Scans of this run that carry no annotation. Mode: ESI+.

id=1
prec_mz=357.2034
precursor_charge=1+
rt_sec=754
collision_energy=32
Mass;intensity
85.029;0.010
86.032;0.005
118.985;0.006
202.872;0.009
234.871;0.006
294.688;0.007
325.197;0.010
339.191;0.017
355.206;0.009
357.203;1.000

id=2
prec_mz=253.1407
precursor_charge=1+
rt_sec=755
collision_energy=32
Mass;intensity
81.070;0.053
84.960;0.337
98.984;1.000
175.007;0.057
176.987;0.053
197.118;0.092
206.924;0.059
221.150;0.120
238.946;0.086
253.137;0.976

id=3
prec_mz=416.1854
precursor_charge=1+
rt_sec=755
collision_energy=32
Mass;intensity
55.935;0.214
90.948;0.154
128.965;0.171
244.040;0.728
245.046;0.540
262.049;0.427
366.155;0.375
370.197;0.186
384.164;1.000
402.167;0.297

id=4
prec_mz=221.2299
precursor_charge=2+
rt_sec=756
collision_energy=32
Mass;intensity
84.960;0.277
95.085;0.184
112.112;0.531
118.980;0.171
129.139;1.000
144.995;0.183
161.012;0.246
163.006;0.699
175.005;0.496
203.223;0.417

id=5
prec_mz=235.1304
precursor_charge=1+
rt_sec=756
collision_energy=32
Mass;intensity
57.071;0.112
84.960;0.188
140.897;0.109
179.071;0.100
179.106;0.127
189.044;0.184
206.927;0.204
207.055;0.205
221.075;0.131
235.128;1.000

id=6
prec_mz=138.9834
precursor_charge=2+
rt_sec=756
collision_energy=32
Mass;intensity
50.793;0.852
145.041;0.955
227.605;1.000

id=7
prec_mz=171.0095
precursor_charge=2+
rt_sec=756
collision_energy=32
Mass;intensity
72.044;0.086
74.931;0.131
89.071;0.169
95.933;0.158
106.958;0.091
108.941;0.439
110.957;0.569
128.987;0.068
156.964;0.103
157.018;1.000

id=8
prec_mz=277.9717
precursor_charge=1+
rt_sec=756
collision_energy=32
Mass;intensity
57.070;0.116
147.982;0.035
149.024;0.038
179.107;0.140
205.988;0.061
219.140;0.036
235.169;1.000
236.173;0.260
245.152;0.304
246.154;0.068

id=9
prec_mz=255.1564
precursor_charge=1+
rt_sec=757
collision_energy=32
Mass;intensity
84.960;1.000
139.073;0.221
195.000;0.216
208.978;0.300
213.010;0.404
222.993;0.455
223.169;0.266
227.024;0.197
240.938;0.245
241.003;0.292

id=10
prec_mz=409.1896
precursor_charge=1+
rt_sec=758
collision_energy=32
Mass;intensity
55.043;0.171
197.051;0.300
215.060;1.000
233.070;0.243
288.741;0.213
303.165;0.736
303.806;0.197
321.175;0.832

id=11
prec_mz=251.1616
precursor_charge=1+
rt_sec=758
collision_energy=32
Mass;intensity
84.959;0.078
98.984;1.000
161.011;0.162
173.012;0.211
174.993;0.090
188.969;0.111
206.979;0.174
218.978;0.063
219.018;0.060
236.993;0.123

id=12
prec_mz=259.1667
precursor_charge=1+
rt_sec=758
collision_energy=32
Mass;intensity
84.960;0.439
168.924;0.269
185.928;0.237
203.937;0.271
212.946;0.723
213.960;0.339
218.869;0.199
230.957;0.304
245.049;0.365
259.170;1.000

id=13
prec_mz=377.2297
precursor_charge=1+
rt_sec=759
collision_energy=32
Mass;intensity
80.948;0.028
312.866;0.027
349.407;0.040
377.233;1.000

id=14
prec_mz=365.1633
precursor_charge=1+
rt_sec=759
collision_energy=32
Mass;intensity
85.065;0.261
218.866;0.374
239.024;0.215
295.085;0.492
313.097;0.271
315.196;0.241
321.137;0.420
336.933;0.622
347.224;0.245
351.149;1.000

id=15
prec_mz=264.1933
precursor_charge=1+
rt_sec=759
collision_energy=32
Mass;intensity
84.960;0.071
96.937;0.045
110.856;0.030
146.975;0.032
220.996;0.043
250.906;0.028
251.006;0.032
264.194;1.000

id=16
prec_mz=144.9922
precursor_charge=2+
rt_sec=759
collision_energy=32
Mass;intensity
84.960;1.000
88.075;0.039
98.987;0.084
99.044;0.100
100.958;0.038
102.970;0.102
116.997;0.040
117.039;0.022
117.070;0.022
143.118;0.026

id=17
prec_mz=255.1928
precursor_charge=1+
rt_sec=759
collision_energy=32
Mass;intensity
84.960;1.000
98.985;0.190
139.073;0.235
195.000;0.189
196.919;0.188
208.977;0.344
213.010;0.503
222.994;0.486
240.939;0.286
241.004;0.307

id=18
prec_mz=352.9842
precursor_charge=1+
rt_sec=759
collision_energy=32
Mass;intensity
352.975;0.005
353.018;0.007
353.230;1.000
353.392;0.008
353.433;0.008

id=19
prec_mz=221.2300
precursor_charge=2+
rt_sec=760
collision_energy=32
Mass;intensity
84.960;0.314
112.112;0.538
129.139;1.000
144.996;0.227
161.012;0.214
161.132;0.226
163.006;0.732
175.006;0.582
203.222;0.357
207.138;0.308

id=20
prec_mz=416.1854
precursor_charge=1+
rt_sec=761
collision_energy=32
Mass;intensity
55.935;0.462
233.139;0.515
244.041;0.525
244.206;0.532
246.148;0.473
266.060;0.603
284.071;0.963
289.209;0.568
313.074;0.773
384.170;1.000

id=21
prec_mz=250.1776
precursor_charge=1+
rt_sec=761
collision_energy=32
Mass;intensity
80.947;0.181
84.961;0.168
98.984;1.000
145.966;0.217
161.013;0.177
173.012;0.164
174.995;0.153
203.895;0.214
221.908;0.201
232.079;0.187

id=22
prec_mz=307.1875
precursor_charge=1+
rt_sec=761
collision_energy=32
Mass;intensity
69.911;0.041
80.948;0.102
84.960;0.083
202.872;0.045
203.868;0.042
204.875;0.059
220.879;0.091
222.881;0.056
307.191;1.000

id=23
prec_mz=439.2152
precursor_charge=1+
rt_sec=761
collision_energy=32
Mass;intensity
129.070;0.538
131.088;0.506
301.218;1.000

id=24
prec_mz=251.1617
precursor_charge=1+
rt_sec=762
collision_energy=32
Mass;intensity
80.948;0.091
84.960;0.111
98.984;1.000
161.011;0.182
173.012;0.264
174.992;0.085
188.971;0.150
206.979;0.215
218.979;0.123
236.991;0.147

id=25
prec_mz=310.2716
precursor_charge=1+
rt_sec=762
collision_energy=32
Mass;intensity
80.947;0.047
84.960;0.522
149.060;0.071
209.883;0.042
223.028;0.050
241.037;0.133
279.053;0.091
296.912;0.040
297.064;0.348
310.272;1.000

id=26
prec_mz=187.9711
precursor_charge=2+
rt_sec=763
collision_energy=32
Mass;intensity
72.937;0.295
89.940;0.534
90.948;0.245
91.903;0.294
102.948;0.466
107.951;0.346
109.102;0.294
119.950;0.497
123.930;1.000
141.941;0.635

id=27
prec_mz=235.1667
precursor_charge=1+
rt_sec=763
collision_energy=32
Mass;intensity
57.070;0.542
84.960;1.000
129.139;0.532
179.107;0.559
188.971;0.519
189.044;0.986
203.056;0.562
206.927;0.901
207.055;0.905
220.906;0.501

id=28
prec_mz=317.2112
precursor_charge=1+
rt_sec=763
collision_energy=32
Mass;intensity
84.960;0.409
149.060;0.614
159.080;0.200
201.044;0.463
201.127;0.303
215.143;0.281
281.189;0.465
285.098;0.432
299.211;1.000
302.946;0.189

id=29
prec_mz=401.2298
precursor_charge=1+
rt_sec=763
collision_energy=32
Mass;intensity
61.026;0.051
66.057;0.045
127.038;0.049
297.973;0.064
369.199;0.598
387.200;0.177
401.234;1.000

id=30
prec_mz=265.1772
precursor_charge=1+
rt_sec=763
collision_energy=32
Mass;intensity
81.070;0.349
84.960;0.566
96.938;0.331
146.973;0.321
202.984;0.732
220.996;1.000
227.954;0.692
232.995;0.393
237.911;0.503
251.007;0.631

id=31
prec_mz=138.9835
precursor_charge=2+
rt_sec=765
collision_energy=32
Mass;intensity
53.389;1.000

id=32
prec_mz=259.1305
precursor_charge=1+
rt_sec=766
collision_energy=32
Mass;intensity
84.960;0.792
168.925;0.569
185.927;0.384
203.939;0.448
212.945;1.000
213.960;0.594
218.868;0.353
230.957;0.534
231.969;0.347
245.048;0.668

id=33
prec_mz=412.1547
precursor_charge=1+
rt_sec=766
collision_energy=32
Mass;intensity
235.978;0.128
249.957;0.118
253.988;0.108
277.013;0.100
292.038;0.295
324.064;0.130
366.121;0.116
380.127;1.000
388.386;0.103
398.140;0.461

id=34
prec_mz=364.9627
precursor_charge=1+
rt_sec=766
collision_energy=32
Mass;intensity
85.065;0.035
218.868;0.042
277.075;0.033
295.086;0.029
305.140;0.029
315.127;0.064
315.196;0.031
333.137;0.375
336.936;0.074
351.148;1.000

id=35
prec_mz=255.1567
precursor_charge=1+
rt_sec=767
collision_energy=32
Mass;intensity
84.960;0.853
139.074;0.160
164.989;0.188
194.999;0.205
208.979;0.318
213.011;0.418
222.995;0.384
226.989;0.192
241.005;0.297
255.159;1.000

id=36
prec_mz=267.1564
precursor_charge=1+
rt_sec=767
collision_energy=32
Mass;intensity
84.960;0.030
106.963;0.024
155.006;0.022
155.032;0.299
179.102;0.013
209.114;0.033
220.952;0.021
238.964;0.019
267.155;1.000

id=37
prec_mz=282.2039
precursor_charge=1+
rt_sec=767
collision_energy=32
Mass;intensity
80.948;0.027
84.960;0.038
250.132;0.027
250.177;1.000
253.880;0.057
282.208;0.778

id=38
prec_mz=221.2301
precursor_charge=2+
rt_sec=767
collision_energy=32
Mass;intensity
57.070;0.397
85.028;0.940
112.112;0.526
129.138;1.000
161.016;0.400
163.006;0.979
165.054;0.382
175.005;0.796
175.112;0.973
203.221;0.491

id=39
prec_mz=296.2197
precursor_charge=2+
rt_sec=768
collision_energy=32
Mass;intensity
85.028;0.140
195.875;0.146
221.116;0.139
222.121;0.399
251.867;0.127
281.052;0.119
281.911;0.195
283.030;0.160
296.216;1.000
299.061;0.513

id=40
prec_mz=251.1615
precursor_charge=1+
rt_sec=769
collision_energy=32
Mass;intensity
80.948;0.130
84.960;0.110
98.984;1.000
161.011;0.263
173.012;0.310
188.969;0.172
206.980;0.250
218.979;0.099
219.017;0.125
236.991;0.144

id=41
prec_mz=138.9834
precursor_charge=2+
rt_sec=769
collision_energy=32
Mass;intensity
71.860;0.916
80.889;0.801
81.558;1.000
90.980;0.824
91.175;0.847
133.365;0.817
152.128;0.799
227.329;0.761
231.998;0.839
254.152;0.765

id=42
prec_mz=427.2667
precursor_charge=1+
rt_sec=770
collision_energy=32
Mass;intensity
80.948;0.008
193.050;0.008
200.033;0.007
344.053;0.005
427.267;1.000

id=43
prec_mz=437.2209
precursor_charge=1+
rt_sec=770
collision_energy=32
Mass;intensity
80.947;0.084
126.877;0.069
303.165;0.083
355.157;0.215
359.109;0.059
373.167;0.248
387.184;0.277
405.195;1.000
423.203;0.266

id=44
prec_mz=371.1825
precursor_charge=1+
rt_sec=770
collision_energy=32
Mass;intensity
202.874;0.037
222.083;0.021
304.938;0.042
322.951;0.048
349.912;0.024
353.169;0.057
371.179;1.000

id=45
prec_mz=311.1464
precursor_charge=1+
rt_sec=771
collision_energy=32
Mass;intensity
267.156;0.020
311.147;1.000

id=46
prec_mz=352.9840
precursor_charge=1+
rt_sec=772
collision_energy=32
Mass;intensity
83.086;0.175
108.090;0.162
266.985;0.271
271.053;0.221
274.976;0.308
283.132;0.899
335.206;0.188
352.989;1.000

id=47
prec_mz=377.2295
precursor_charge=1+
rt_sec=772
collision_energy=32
Mass;intensity
149.185;0.036
307.853;0.046
349.414;0.104
377.233;1.000

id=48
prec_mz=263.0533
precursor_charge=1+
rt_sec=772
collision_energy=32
Mass;intensity
84.960;0.325
96.937;0.183
146.977;0.227
220.445;0.233
227.451;1.000
234.460;0.251
236.456;0.455

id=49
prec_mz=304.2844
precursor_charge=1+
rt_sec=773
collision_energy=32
Mass;intensity
58.065;0.277
74.060;0.149
88.076;0.209
91.054;0.650
122.081;0.205
202.874;0.139
212.238;0.432
218.868;0.241
220.883;0.232
256.264;1.000

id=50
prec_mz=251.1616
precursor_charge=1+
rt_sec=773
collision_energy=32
Mass;intensity
80.948;0.104
84.959;0.094
98.984;0.828
161.010;0.256
173.012;0.321
188.970;0.165
206.980;0.216
219.016;0.141
236.989;0.143
251.164;1.000

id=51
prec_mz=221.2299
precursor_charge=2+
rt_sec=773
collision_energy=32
Mass;intensity
57.070;0.225
84.960;0.321
112.112;0.403
118.980;0.231
129.138;0.847
144.995;0.295
161.016;0.356
163.006;1.000
175.006;0.796
203.222;0.404

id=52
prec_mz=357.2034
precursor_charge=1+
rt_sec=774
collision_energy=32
Mass;intensity
339.193;0.029
357.204;1.000

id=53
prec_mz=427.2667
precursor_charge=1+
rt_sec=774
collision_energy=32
Mass;intensity
371.133;0.037
373.137;0.044
377.128;0.033
389.146;0.017
391.144;0.026
395.136;0.025
427.268;1.000

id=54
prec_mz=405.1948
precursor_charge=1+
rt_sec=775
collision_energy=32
Mass;intensity
165.022;0.032
183.033;0.044
197.049;0.034
247.062;0.160
265.073;0.237
319.120;0.032
355.158;0.263
373.169;1.000
391.179;0.344
405.190;0.043

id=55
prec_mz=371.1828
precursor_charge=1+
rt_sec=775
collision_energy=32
Mass;intensity
72.937;0.167
178.980;0.080
179.015;0.085
213.036;0.333
215.052;0.074
243.047;0.129
245.062;0.078
299.109;0.073
339.189;0.158
357.190;1.000

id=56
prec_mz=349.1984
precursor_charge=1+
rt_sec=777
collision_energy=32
Mass;intensity
139.015;0.008
141.127;0.007
272.983;0.028
281.188;0.007
299.201;0.015
317.210;0.005
349.197;1.000

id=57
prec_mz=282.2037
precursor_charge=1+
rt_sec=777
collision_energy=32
Mass;intensity
80.948;0.037
84.959;0.062
197.094;0.037
208.121;0.054
212.113;0.106
226.131;0.063
250.178;1.000
253.883;0.046
254.196;0.071
264.183;0.087

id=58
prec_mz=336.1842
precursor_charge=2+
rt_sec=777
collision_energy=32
Mass;intensity
190.871;0.344
202.874;0.525
208.881;0.344
218.871;1.000
220.887;0.395
230.863;0.394
300.206;0.659
308.901;0.431
318.217;0.764
322.921;0.842

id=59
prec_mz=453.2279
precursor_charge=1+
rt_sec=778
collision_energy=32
Mass;intensity
303.231;0.165
317.210;0.940
325.214;0.158
343.226;0.488
435.215;0.446
453.226;1.000

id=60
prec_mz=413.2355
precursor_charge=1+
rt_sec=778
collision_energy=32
Mass;intensity
52.986;0.088
81.070;0.096
81.108;0.097
171.005;0.162
189.017;0.207
226.857;0.093
301.140;0.765
303.231;1.000
381.139;0.145

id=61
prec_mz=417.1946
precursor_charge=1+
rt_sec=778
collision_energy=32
Mass;intensity
50.908;0.837
129.953;0.767
199.090;0.862
309.717;0.746
357.390;0.723
399.185;1.000

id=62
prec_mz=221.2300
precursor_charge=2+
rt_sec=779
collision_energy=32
Mass;intensity
84.960;0.390
99.080;0.298
112.112;0.426
129.139;0.756
144.995;0.404
161.014;0.432
163.006;1.000
175.006;0.971
203.224;0.387
207.013;0.283

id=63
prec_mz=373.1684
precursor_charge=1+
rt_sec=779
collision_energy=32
Mass;intensity
122.300;0.191
173.257;0.164
194.263;0.203
334.067;0.224
355.174;1.000

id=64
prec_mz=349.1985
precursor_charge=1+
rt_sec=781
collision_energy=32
Mass;intensity
139.016;0.268
216.875;0.217
271.102;0.184
272.983;1.000
331.187;0.204

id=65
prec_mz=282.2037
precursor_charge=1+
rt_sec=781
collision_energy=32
Mass;intensity
84.959;0.052
155.890;0.037
250.178;1.000

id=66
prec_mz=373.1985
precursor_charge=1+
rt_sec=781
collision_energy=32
Mass;intensity
268.130;0.017
302.775;0.020
355.176;0.060
373.196;1.000

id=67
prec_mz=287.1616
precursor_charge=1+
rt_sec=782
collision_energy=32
Mass;intensity
84.960;1.000
127.008;0.399
145.018;0.508
163.029;0.512
202.874;0.269
218.870;0.562
220.884;0.935
240.873;0.384
255.130;0.238
258.883;0.325

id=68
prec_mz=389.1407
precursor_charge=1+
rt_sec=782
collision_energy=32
Mass;intensity
80.949;0.258
96.096;0.228
281.083;0.313
299.258;0.246
302.811;0.246
357.197;1.000
371.135;0.302
371.228;0.672
375.199;0.724

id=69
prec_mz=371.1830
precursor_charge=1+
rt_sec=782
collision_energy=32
Mass;intensity
80.947;0.033
202.870;0.033
218.869;0.053
220.880;0.031
314.386;0.036
322.953;0.071
335.390;0.030
353.168;0.066
371.178;1.000

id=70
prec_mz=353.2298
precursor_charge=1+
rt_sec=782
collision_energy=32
Mass;intensity
88.302;0.153
264.638;0.107
283.131;1.000

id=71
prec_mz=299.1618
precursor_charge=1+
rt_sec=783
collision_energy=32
Mass;intensity
84.961;0.063
159.081;0.072
169.103;0.083
183.118;0.067
215.145;0.164
253.197;0.058
267.128;0.327
281.189;0.164
285.138;1.000
299.164;0.659

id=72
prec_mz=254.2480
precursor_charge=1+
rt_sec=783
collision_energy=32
Mass;intensity
80.948;0.324
84.960;1.000
194.999;0.295
208.980;0.367
213.012;0.396
222.996;0.413
239.945;0.356
240.939;0.556
241.002;0.336
254.248;0.938

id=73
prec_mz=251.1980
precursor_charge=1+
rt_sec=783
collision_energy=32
Mass;intensity
98.984;1.000
142.999;0.172
149.024;0.234
161.010;0.397
173.011;0.563
188.971;0.198
206.980;0.341
218.977;0.154
219.017;0.184
236.994;0.253

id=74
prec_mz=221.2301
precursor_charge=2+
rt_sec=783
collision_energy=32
Mass;intensity
84.960;0.302
112.113;0.266
129.139;0.541
137.059;0.298
144.996;0.272
161.012;0.301
163.006;1.000
165.056;0.235
175.006;0.839
193.122;0.230

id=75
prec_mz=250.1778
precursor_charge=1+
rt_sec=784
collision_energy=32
Mass;intensity
80.948;0.048
84.959;0.049
98.984;0.121
145.968;0.043
173.011;0.045
206.981;0.067
221.906;0.081
232.079;0.042
235.961;0.048
250.180;1.000

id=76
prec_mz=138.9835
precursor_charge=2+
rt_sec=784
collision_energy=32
Mass;intensity
119.835;1.000

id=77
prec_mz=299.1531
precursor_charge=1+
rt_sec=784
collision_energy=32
Mass;intensity
183.115;0.018
211.103;0.020
215.145;0.046
237.117;0.027
239.132;0.024
255.126;0.059
267.127;0.305
281.186;0.043
285.022;0.020
285.137;1.000

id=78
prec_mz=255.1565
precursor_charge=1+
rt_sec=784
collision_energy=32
Mass;intensity
84.960;1.000
164.989;0.221
195.000;0.292
208.980;0.330
213.010;0.463
222.994;0.466
226.990;0.250
240.940;0.185
241.006;0.350
255.156;0.593

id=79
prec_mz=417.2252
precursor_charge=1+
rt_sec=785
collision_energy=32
Mass;intensity
85.011;0.081
85.063;0.100
119.086;0.109
151.053;0.078
301.130;0.102
381.200;0.162
385.107;0.183
417.231;1.000

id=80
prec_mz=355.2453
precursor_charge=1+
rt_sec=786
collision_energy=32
Mass;intensity
139.074;0.191
235.054;0.052
239.160;0.156
271.043;0.071
285.066;0.091
285.143;0.172
309.103;0.069
315.971;0.051
355.247;1.000

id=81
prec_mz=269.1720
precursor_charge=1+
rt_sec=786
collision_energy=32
Mass;intensity
84.960;0.171
113.095;0.086
155.038;0.092
173.049;0.122
175.045;0.143
193.056;0.142
210.935;0.349
222.898;0.124
237.147;0.825
269.172;1.000

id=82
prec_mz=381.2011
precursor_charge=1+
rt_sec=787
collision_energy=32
Mass;intensity
59.977;0.005
205.088;0.006
341.211;0.040
363.192;0.073
381.202;1.000

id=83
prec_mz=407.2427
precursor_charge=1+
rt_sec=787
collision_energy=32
Mass;intensity
249.080;0.096
255.136;0.035
267.091;0.254
273.148;0.034
285.103;0.032
353.212;0.037
357.174;0.171
371.222;0.117
375.185;1.000
393.194;0.433

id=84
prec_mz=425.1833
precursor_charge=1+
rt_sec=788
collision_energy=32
Mass;intensity
80.948;0.271
174.992;0.237
185.011;0.377
189.007;0.369
203.029;0.192
302.788;0.188
347.150;0.251
375.146;0.881
393.157;1.000
411.168;0.556

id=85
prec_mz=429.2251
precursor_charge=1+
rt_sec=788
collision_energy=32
Mass;intensity
58.946;0.011
68.065;0.013
80.948;0.025
83.085;0.017
154.930;0.014
302.812;0.014
429.224;1.000

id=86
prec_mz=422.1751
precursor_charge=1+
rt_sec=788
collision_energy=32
Mass;intensity
55.935;0.181
282.059;0.172
372.145;0.359
376.186;0.363
390.160;1.000
404.169;0.229
408.166;0.427
422.179;0.462

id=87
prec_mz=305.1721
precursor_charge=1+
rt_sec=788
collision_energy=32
Mass;intensity
67.935;0.041
201.868;0.047
202.874;0.109
203.878;0.042
218.868;0.164
219.873;0.063
220.884;0.181
234.897;0.036
290.960;0.041
305.168;1.000

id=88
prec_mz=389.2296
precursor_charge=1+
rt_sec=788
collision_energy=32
Mass;intensity
100.939;0.038
119.063;0.038
273.111;0.069
357.179;0.388
371.128;0.052
375.184;0.791
389.234;1.000

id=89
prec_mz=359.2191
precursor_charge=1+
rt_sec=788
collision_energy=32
Mass;intensity
341.204;0.012
359.219;1.000

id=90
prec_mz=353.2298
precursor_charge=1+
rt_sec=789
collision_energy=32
Mass;intensity
51.941;0.029
131.001;0.064
209.166;0.033
219.177;0.040
263.059;0.085
266.986;0.030
274.980;0.043
283.131;0.039
297.042;0.047
353.235;1.000

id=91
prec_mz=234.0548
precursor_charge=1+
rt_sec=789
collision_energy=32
Mass;intensity
55.935;0.231
72.937;0.358
84.959;0.377
90.947;0.273
145.050;0.991
156.040;0.193
173.048;0.203
174.051;0.650
202.048;1.000
220.031;0.188

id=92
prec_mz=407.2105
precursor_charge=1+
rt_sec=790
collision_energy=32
Mass;intensity
146.899;0.045
267.094;0.134
357.174;0.234
375.186;1.000
387.214;0.069
389.206;0.540
393.194;0.865
405.221;0.615
407.214;0.753

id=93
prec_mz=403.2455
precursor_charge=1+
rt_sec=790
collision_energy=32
Mass;intensity
385.235;0.027
403.245;1.000

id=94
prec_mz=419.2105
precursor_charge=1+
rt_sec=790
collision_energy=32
Mass;intensity
211.066;0.193
239.062;0.140
293.107;0.281
311.120;0.132
331.195;0.483
349.202;0.288
357.245;0.252
383.195;0.145
401.200;1.000
405.220;0.243

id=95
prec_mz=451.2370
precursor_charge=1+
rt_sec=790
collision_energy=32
Mass;intensity
211.064;0.049
249.078;0.050
293.106;0.128
311.116;0.078
331.195;0.202
349.205;0.111
383.189;0.062
401.199;0.375
419.211;1.000
437.221;0.271

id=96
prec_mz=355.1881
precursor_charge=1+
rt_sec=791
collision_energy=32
Mass;intensity
115.327;0.290
189.986;0.309
213.658;0.312
285.147;1.000

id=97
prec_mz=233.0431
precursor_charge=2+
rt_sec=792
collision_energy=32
Mass;intensity
84.960;0.157
99.080;0.077
155.038;0.272
173.049;0.665
183.034;0.077
189.015;0.082
191.059;0.122
201.045;1.000
205.011;0.125
219.028;0.253

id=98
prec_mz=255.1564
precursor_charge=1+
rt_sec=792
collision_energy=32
Mass;intensity
84.960;1.000
139.074;0.172
164.989;0.224
194.999;0.259
208.979;0.420
213.010;0.540
222.995;0.526
226.983;0.292
240.938;0.160
241.005;0.371

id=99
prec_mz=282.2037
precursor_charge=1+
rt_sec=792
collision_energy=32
Mass;intensity
66.007;0.033
82.944;0.045
84.960;0.088
131.092;0.038
178.189;0.042
208.878;0.038
250.177;1.000
282.207;0.927

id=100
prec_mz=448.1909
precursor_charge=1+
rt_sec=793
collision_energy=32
Mass;intensity
80.947;0.653
309.257;1.000
337.247;0.552

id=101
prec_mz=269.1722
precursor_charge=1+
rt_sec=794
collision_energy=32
Mass;intensity
80.949;0.354
84.960;0.524
173.049;0.369
175.045;0.305
210.935;0.822
222.902;0.311
226.109;0.331
228.947;0.393
240.911;0.409
254.103;1.000

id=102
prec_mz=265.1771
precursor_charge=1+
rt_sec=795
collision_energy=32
Mass;intensity
84.960;0.401
95.086;0.294
146.976;0.337
202.986;0.596
220.993;1.000
224.882;0.256
227.955;0.275
232.997;0.416
237.099;0.568
251.006;0.487

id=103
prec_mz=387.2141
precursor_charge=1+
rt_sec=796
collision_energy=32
Mass;intensity
173.012;0.024
174.990;0.029
189.006;0.027
197.085;0.024
215.097;0.059
233.106;0.131
259.049;0.025
277.057;0.028
285.148;0.226
355.188;1.000

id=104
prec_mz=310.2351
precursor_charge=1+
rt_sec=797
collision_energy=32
Mass;intensity
80.947;0.011
205.987;0.013
208.884;0.011
215.056;0.014
278.209;1.000
279.210;0.011
310.235;0.722

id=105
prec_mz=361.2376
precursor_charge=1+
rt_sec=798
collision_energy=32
Mass;intensity
131.088;0.191
172.138;0.223
301.210;0.203
343.227;0.479
361.235;1.000

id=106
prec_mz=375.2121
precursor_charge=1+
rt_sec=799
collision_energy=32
Mass;intensity
80.948;0.025
265.059;0.016
339.193;0.023
355.202;0.083
375.215;1.000

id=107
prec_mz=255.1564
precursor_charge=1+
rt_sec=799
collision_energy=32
Mass;intensity
84.960;1.000
139.073;0.164
164.990;0.215
195.000;0.292
208.979;0.411
213.010;0.520
222.995;0.444
226.983;0.269
240.940;0.146
241.006;0.388

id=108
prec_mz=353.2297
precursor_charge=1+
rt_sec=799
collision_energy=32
Mass;intensity
353.230;1.000

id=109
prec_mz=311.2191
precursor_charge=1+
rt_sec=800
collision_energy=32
Mass;intensity
84.960;0.005
279.212;0.032
297.137;0.005
311.220;1.000

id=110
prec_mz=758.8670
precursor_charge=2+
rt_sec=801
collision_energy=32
Mass;intensity
134.155;0.242
405.871;0.246
435.915;0.328
439.916;0.573
596.895;0.619
597.901;0.317
598.889;1.000
599.896;0.543
612.893;0.295
758.875;0.385

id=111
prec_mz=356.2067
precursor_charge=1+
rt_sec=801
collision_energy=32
Mass;intensity
86.096;1.000
134.118;0.688
286.150;0.979

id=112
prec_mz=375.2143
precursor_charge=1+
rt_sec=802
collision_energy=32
Mass;intensity
215.286;0.022
375.214;1.000

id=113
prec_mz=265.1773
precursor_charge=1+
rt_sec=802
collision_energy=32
Mass;intensity
84.959;0.810
146.974;0.472
176.901;0.380
202.984;0.781
220.995;1.000
227.952;0.811
232.996;0.462
234.962;0.368
237.908;0.321
251.006;0.415

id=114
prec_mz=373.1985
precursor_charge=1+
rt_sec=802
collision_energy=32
Mass;intensity
54.044;0.494
80.948;0.655
146.062;0.532
201.081;0.669
219.088;1.000
314.893;0.666
355.181;0.575

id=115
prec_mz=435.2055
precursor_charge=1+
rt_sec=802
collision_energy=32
Mass;intensity
80.948;0.119
301.116;0.176
319.123;0.567
321.120;0.304
371.153;0.497
373.168;0.168
389.162;1.000
403.177;0.735
421.193;0.808
435.202;0.132

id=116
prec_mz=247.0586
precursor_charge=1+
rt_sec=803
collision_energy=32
Mass;intensity
84.959;0.234
158.928;0.193
171.006;0.388
189.017;0.425
201.014;0.353
203.032;0.300
215.032;0.237
219.026;0.847
232.929;0.325
233.043;1.000

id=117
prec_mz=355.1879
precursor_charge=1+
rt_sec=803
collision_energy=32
Mass;intensity
173.512;0.017
285.145;0.248
298.150;0.017
355.185;1.000

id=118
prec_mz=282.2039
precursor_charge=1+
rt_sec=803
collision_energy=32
Mass;intensity
81.081;0.042
84.960;0.104
176.064;0.042
217.791;0.047
250.178;1.000
253.877;0.062

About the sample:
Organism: Homo sapiens
Acquired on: Thermo Q Exactive HF-X Orbitrap
Birth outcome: Live birth
Clinical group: normal semen quality
Material: seminal plasma
Sample: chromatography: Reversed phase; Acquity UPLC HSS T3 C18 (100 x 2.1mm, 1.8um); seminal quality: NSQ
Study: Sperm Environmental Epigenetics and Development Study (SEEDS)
